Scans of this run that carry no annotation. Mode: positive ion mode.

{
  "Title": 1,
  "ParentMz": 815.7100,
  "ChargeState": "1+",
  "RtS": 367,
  "ions": [[184.073, 1.00], [86.096, 0.11], [185.077, 0.11], [125.000, 0.04], [186.078, 0.03], [60.081, 0.02], [146.984, 0.02]]
}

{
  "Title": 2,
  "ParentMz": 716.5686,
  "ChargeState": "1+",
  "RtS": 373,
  "ions": [[264.268, 1.00], [184.073, 0.37], [265.272, 0.20], [252.268, 0.19], [518.495, 0.13], [536.515, 0.06], [264.242, 0.05], [95.086, 0.05], [519.499, 0.05], [282.280, 0.04]]
}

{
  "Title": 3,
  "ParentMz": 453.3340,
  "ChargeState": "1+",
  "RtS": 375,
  "ions": [[187.037, 1.00], [453.333, 0.21], [188.040, 0.12], [57.070, 0.02]]
}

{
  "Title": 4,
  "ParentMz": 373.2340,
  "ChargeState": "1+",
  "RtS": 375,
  "ions": [[327.226, 1.00], [90.977, 0.81], [373.239, 0.23], [328.233, 0.09], [238.910, 0.05], [329.247, 0.05], [190.933, 0.05], [328.196, 0.04], [162.163, 0.04], [68.897, 0.04]]
}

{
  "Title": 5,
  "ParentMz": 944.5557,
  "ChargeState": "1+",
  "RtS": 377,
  "ions": [[146.982, 1.00], [86.096, 0.43], [625.526, 0.12], [808.600, 0.09], [95.086, 0.04], [67.055, 0.04], [81.070, 0.04], [109.102, 0.04], [603.544, 0.04], [71.086, 0.04]]
}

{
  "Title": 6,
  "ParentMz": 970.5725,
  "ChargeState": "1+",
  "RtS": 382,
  "ions": [[146.982, 1.00], [497.279, 0.63], [86.097, 0.55], [498.292, 0.12], [686.685, 0.08], [378.376, 0.08], [715.245, 0.08], [293.760, 0.07], [230.758, 0.07], [235.742, 0.07]]
}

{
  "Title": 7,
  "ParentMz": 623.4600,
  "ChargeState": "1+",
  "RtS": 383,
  "ions": [[343.222, 1.00], [344.229, 0.14], [386.910, 0.07], [460.663, 0.07], [146.081, 0.06]]
}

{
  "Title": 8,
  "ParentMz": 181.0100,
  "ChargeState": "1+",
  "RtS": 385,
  "ions": [[116.972, 1.00], [139.988, 0.80], [118.967, 0.17], [113.964, 0.15], [140.996, 0.14], [141.983, 0.09], [98.962, 0.08], [131.976, 0.06], [125.973, 0.05], [148.964, 0.04]]
}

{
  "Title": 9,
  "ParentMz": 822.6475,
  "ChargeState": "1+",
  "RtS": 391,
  "ions": [[184.073, 1.00], [86.096, 0.24], [146.982, 0.20], [125.001, 0.06], [185.078, 0.02]]
}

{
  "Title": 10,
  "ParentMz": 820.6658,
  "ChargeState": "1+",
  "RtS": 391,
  "ions": [[184.073, 1.00], [820.662, 0.57], [86.096, 0.39], [146.982, 0.38], [57.071, 0.04], [71.087, 0.03], [83.086, 0.03], [232.932, 0.03], [364.205, 0.03], [750.124, 0.03]]
}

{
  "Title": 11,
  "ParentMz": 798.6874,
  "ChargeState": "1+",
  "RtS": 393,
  "ions": [[264.268, 1.00], [184.073, 0.49], [265.271, 0.20], [250.252, 0.10], [252.268, 0.09], [282.279, 0.07], [86.096, 0.07], [264.241, 0.05], [82.065, 0.05], [618.617, 0.04]]
}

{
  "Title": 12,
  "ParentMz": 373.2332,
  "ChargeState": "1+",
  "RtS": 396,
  "ions": [[90.978, 1.00], [327.226, 0.74], [328.237, 0.19], [64.084, 0.04], [69.071, 0.04], [88.076, 0.03]]
}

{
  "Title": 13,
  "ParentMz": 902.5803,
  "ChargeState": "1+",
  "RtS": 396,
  "ions": [[146.982, 1.00], [86.096, 0.52], [184.076, 0.19], [775.520, 0.06], [236.242, 0.05], [271.795, 0.05], [57.071, 0.05], [425.928, 0.05], [125.903, 0.05], [186.003, 0.04]]
}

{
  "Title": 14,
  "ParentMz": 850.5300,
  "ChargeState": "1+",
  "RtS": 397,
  "ions": [[184.073, 1.00], [146.982, 0.31], [86.097, 0.23], [599.511, 0.04], [783.577, 0.02], [95.086, 0.02], [172.843, 0.02], [344.684, 0.02], [148.872, 0.02], [276.162, 0.02]]
}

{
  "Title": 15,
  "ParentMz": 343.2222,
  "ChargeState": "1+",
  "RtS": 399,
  "ions": [[343.223, 1.00], [90.977, 0.19], [299.198, 0.10], [163.076, 0.09], [107.968, 0.08], [281.251, 0.07], [270.317, 0.06], [110.129, 0.06], [89.060, 0.06], [91.913, 0.05]]
}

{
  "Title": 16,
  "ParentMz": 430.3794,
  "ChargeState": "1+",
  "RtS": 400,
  "ions": [[165.091, 1.00], [430.380, 0.53], [164.083, 0.36], [166.094, 0.14], [205.122, 0.12], [90.977, 0.07], [163.112, 0.05], [158.964, 0.04], [177.091, 0.04], [57.070, 0.04]]
}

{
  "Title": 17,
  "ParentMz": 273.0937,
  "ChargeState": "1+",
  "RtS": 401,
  "ions": [[273.094, 1.00], [150.104, 0.06], [87.045, 0.02], [256.265, 0.02], [90.977, 0.02], [205.047, 0.01]]
}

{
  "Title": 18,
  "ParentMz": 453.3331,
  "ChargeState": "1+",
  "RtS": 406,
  "ions": [[187.036, 1.00], [188.043, 0.12], [385.102, 0.02], [250.125, 0.02], [313.762, 0.02], [256.918, 0.02]]
}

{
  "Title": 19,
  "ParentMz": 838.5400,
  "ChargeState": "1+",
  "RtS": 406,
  "ions": [[184.073, 1.00], [86.096, 0.55], [146.982, 0.40], [655.490, 0.16], [226.951, 0.15], [158.966, 0.08], [185.079, 0.04], [656.506, 0.04], [125.001, 0.03], [71.086, 0.03]]
}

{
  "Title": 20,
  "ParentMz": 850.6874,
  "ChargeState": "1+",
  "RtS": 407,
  "ions": [[184.073, 1.00], [146.982, 0.27], [86.096, 0.25], [125.000, 0.06], [185.077, 0.05], [599.513, 0.03], [782.582, 0.03], [184.050, 0.03], [164.922, 0.02], [95.086, 0.02]]
}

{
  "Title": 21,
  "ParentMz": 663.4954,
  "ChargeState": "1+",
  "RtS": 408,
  "ions": [[663.496, 1.00], [184.076, 0.02], [551.032, 0.01], [366.962, 0.01], [82.981, 0.01], [162.198, 0.01]]
}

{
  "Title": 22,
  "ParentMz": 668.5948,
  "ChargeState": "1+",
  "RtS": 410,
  "ions": [[668.594, 1.00]]
}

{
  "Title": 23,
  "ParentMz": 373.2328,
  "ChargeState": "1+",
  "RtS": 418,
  "ions": [[90.977, 1.00], [327.226, 0.78], [373.237, 0.25], [328.236, 0.21], [62.982, 0.04], [289.835, 0.04], [295.770, 0.03]]
}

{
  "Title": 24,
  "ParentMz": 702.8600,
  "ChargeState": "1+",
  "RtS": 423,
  "ions": [[226.951, 1.00], [158.964, 0.66], [90.977, 0.55], [184.074, 0.22], [362.929, 0.07], [226.931, 0.05], [294.941, 0.05], [335.221, 0.04], [664.675, 0.04], [192.061, 0.03]]
}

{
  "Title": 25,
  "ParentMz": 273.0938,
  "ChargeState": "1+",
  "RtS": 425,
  "ions": [[273.094, 1.00], [150.104, 0.04], [163.114, 0.01], [233.077, 0.01], [270.066, 0.01], [243.763, 0.01], [56.044, 0.01], [124.125, 0.01], [74.965, 0.01], [115.041, 0.01]]
}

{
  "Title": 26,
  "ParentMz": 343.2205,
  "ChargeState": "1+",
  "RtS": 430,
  "ions": [[343.221, 1.00], [90.977, 0.19], [87.045, 0.13], [299.199, 0.13], [107.967, 0.11], [89.061, 0.07], [133.088, 0.06], [234.068, 0.06], [130.918, 0.05], [189.013, 0.05]]
}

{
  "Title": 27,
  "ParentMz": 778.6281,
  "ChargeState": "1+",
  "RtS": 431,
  "ions": [[184.073, 1.00], [778.618, 0.33], [86.096, 0.27], [146.982, 0.25], [125.001, 0.04], [185.079, 0.04], [593.329, 0.03], [60.082, 0.03], [508.371, 0.03], [578.634, 0.03]]
}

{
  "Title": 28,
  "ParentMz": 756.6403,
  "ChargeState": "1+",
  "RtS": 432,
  "ions": [[184.073, 1.00], [264.268, 0.62], [236.237, 0.53], [265.275, 0.11], [86.097, 0.10], [576.579, 0.08], [146.983, 0.08], [237.243, 0.04], [224.239, 0.04], [252.271, 0.04]]
}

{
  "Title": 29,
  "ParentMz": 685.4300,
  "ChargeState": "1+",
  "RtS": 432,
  "ions": [[685.436, 1.00], [73.029, 0.12], [184.075, 0.08], [468.481, 0.07], [90.977, 0.07], [89.060, 0.06], [161.850, 0.06]]
}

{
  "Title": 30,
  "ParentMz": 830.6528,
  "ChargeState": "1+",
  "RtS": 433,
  "ions": [[184.073, 1.00], [86.097, 0.31], [830.665, 0.26], [146.983, 0.17], [379.293, 0.07], [205.982, 0.07], [814.780, 0.07], [395.887, 0.06], [546.180, 0.06], [275.731, 0.06]]
}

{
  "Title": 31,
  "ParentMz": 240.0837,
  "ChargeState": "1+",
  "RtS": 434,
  "ions": [[158.964, 1.00], [172.097, 0.61], [87.044, 0.50], [64.978, 0.42], [158.081, 0.17], [90.977, 0.16], [173.102, 0.08], [97.102, 0.04], [198.225, 0.04], [69.070, 0.03]]
}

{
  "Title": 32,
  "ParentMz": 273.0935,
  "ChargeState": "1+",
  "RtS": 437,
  "ions": [[273.094, 1.00], [150.103, 0.03], [87.044, 0.03], [118.973, 0.02], [88.076, 0.01], [171.165, 0.01], [114.088, 0.01], [75.048, 0.01], [90.978, 0.01], [84.910, 0.01]]
}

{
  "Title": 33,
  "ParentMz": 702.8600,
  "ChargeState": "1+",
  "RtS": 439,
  "ions": [[226.951, 1.00], [158.964, 0.68], [90.977, 0.61], [184.074, 0.22], [362.932, 0.09], [294.941, 0.05], [368.122, 0.03], [635.879, 0.03], [164.122, 0.03], [119.029, 0.03]]
}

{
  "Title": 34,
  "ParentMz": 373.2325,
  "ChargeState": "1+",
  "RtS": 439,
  "ions": [[327.227, 1.00], [90.977, 0.98], [373.238, 0.28], [328.237, 0.17], [348.128, 0.05], [135.864, 0.05], [311.241, 0.05], [70.984, 0.03], [199.968, 0.03]]
}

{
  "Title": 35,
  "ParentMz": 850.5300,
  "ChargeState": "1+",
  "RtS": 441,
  "ions": [[184.073, 1.00], [86.096, 0.36], [146.982, 0.36], [125.001, 0.03], [806.132, 0.03], [95.086, 0.03], [207.865, 0.02], [599.505, 0.02]]
}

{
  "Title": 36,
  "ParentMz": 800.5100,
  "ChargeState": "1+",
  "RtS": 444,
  "ions": [[184.073, 1.00], [86.096, 0.21], [146.982, 0.19], [185.077, 0.09], [617.466, 0.08], [226.954, 0.05], [125.001, 0.03], [158.965, 0.02]]
}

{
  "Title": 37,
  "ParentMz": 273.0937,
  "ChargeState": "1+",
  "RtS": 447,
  "ions": [[273.094, 1.00], [150.104, 0.05], [87.044, 0.02], [256.266, 0.01], [90.977, 0.01], [118.972, 0.01], [82.003, 0.01], [233.077, 0.01], [109.963, 0.01], [158.013, 0.01]]
}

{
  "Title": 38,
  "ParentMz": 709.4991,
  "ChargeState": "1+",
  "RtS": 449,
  "ions": [[641.508, 1.00], [642.515, 0.44], [90.977, 0.33], [184.075, 0.08], [585.615, 0.08], [643.530, 0.08], [642.435, 0.07], [213.801, 0.06], [279.146, 0.06], [149.913, 0.06]]
}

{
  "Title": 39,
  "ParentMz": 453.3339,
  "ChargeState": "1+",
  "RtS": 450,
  "ions": [[187.037, 1.00], [90.977, 0.19], [413.274, 0.14], [188.041, 0.07], [181.952, 0.05], [231.190, 0.04], [208.946, 0.04], [170.917, 0.04], [71.106, 0.04], [151.884, 0.03]]
}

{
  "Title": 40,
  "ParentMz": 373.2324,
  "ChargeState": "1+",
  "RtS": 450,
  "ions": [[327.226, 1.00], [90.977, 0.95], [328.237, 0.20], [373.238, 0.20], [239.867, 0.05], [74.073, 0.03], [56.055, 0.03]]
}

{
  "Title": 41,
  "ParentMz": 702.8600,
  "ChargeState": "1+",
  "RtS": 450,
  "ions": [[226.951, 1.00], [158.966, 0.62], [90.977, 0.56], [184.076, 0.16], [362.932, 0.11], [226.931, 0.06], [294.942, 0.04], [227.957, 0.03], [317.388, 0.03], [470.561, 0.03]]
}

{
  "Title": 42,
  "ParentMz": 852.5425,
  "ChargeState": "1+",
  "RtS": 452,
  "ions": [[184.073, 1.00], [146.982, 0.57], [86.096, 0.42], [185.080, 0.09], [670.496, 0.08], [125.000, 0.07], [389.745, 0.06], [87.101, 0.05], [299.356, 0.05], [91.055, 0.04]]
}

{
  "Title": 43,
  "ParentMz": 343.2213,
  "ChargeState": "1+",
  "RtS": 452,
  "ions": [[343.223, 1.00], [90.977, 0.27], [107.967, 0.11], [87.044, 0.10], [299.202, 0.07], [303.161, 0.07], [65.030, 0.06], [119.133, 0.06], [143.032, 0.06], [90.972, 0.05]]
}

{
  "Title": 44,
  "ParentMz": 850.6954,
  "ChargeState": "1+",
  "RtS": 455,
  "ions": [[184.073, 1.00], [86.096, 0.42], [146.982, 0.39], [185.079, 0.08], [67.055, 0.03], [850.692, 0.03], [125.001, 0.03], [442.740, 0.03], [782.574, 0.03], [353.834, 0.03]]
}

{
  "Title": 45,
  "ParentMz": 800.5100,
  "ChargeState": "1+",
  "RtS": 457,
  "ions": [[184.077, 1.00], [86.097, 0.24], [146.984, 0.21], [185.080, 0.09], [617.465, 0.06], [125.001, 0.02], [71.086, 0.02], [57.071, 0.02], [104.108, 0.02], [692.078, 0.02]]
}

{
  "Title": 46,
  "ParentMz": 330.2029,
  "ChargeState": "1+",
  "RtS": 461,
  "ions": [[207.124, 1.00], [124.087, 0.79], [165.113, 0.66], [166.097, 0.20], [208.128, 0.14], [148.087, 0.13], [83.060, 0.10], [166.117, 0.06], [125.091, 0.05], [125.071, 0.05]]
}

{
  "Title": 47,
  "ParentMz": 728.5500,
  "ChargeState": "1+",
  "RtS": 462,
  "ions": [[184.073, 1.00], [337.273, 0.12], [86.096, 0.12], [185.077, 0.06], [125.000, 0.05], [81.070, 0.05], [95.085, 0.04], [392.293, 0.03], [339.289, 0.03], [69.070, 0.03]]
}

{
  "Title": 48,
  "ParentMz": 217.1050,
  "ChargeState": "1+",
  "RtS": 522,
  "ions": [[194.944, 1.00], [200.128, 0.22], [217.105, 0.16], [176.972, 0.11], [195.943, 0.11], [193.948, 0.08], [212.954, 0.07], [172.954, 0.07], [176.935, 0.06], [155.072, 0.04]]
}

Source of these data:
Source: Homo sapiens
Instrument: Q Exactive
Preparation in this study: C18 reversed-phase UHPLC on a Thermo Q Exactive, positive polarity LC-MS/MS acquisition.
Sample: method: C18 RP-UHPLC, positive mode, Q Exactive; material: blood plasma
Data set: ONR HumanStudy
MassIVE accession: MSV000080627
